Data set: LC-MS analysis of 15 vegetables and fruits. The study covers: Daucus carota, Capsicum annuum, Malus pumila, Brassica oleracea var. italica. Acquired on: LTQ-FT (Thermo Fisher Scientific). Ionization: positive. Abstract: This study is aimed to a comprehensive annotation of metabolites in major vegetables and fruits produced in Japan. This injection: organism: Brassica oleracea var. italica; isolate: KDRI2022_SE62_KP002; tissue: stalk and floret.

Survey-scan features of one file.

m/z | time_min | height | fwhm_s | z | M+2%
464.076 | 23.22 | 1.7e4 | 31 | - | -
351.121 | 23.30 | 2.2e4 | 24 | - | -
615.155 | 23.30 | 1.8e4 | 39 | - | -
391.280 | 23.30 | 1.1e4 | 39 | - | -
338.143 | 23.38 | 1.9e4 | 18 | - | -
245.077 | 23.61 | 1.0e5 | 19 | - | -
418.316 | 23.61 | 3.0e4 | 72 | - | -
370.171 | 23.61 | 2.2e4 | 42 | - | -
319.149 | 23.68 | 1.3e5 | 60 | - | -
284.098 | 23.68 | 5.2e4 | 213 | - | -
269.088 | 23.68 | 1.5e4 | 68 | - | -
246.144 | 23.72 | 4.7e4 | 18 | - | -
615.790 | 23.72 | 4.2e4 | 40 | - | -
380.299 | 23.72 | 2.8e4 | 48 | - | -
368.154 | 23.76 | 7.5e4 | 29 | - | -
868.330 | 23.76 | 5.0e4 | 36 | - | -
967.431 | 23.76 | 4.9e4 | 39 | - | -
522.377 | 23.76 | 4.8e4 | 38 | - | -
578.297 | 23.76 | 4.6e4 | 20 | - | -
777.201 | 23.80 | 1.3e5 | 12 | - | -
739.247 | 23.80 | 1.0e5 | 9 | - | -
750.202 | 23.80 | 9.5e4 | 48 | - | -
778.285 | 23.80 | 7.3e4 | 21 | - | -
173.128 | 23.80 | 7.2e4 | 36 | - | -
613.691 | 23.80 | 6.0e4 | 36 | - | -
307.149 | 23.80 | 5.3e4 | 11 | - | -
400.181 | 23.80 | 3.4e4 | 31 | - | -
843.095 | 23.84 | 8.8e4 | 41 | - | -
900.345 | 23.84 | 7.1e4 | 12 | - | -
410.201 | 23.84 | 4.9e4 | 12 | - | -
380.994 | 23.84 | 4.6e4 | 24 | - | -
384.222 | 23.84 | 3.9e4 | 20 | - | -
846.062 | 23.84 | 3.7e4 | 53 | - | -
321.165 | 23.87 | 1.1e5 | 17 | - | -
549.342 | 23.92 | 3.8e4 | 19 | - | -
569.148 | 23.92 | 2.9e4 | 106 | - | -
594.238 | 23.96 | 8.3e4 | 43 | - | -
962.240 | 23.96 | 5.9e4 | 28 | - | -
464.080 | 23.96 | 2.6e4 | 106 | - | -
328.125 | 24.08 | 6.2e4 | 30 | - | -
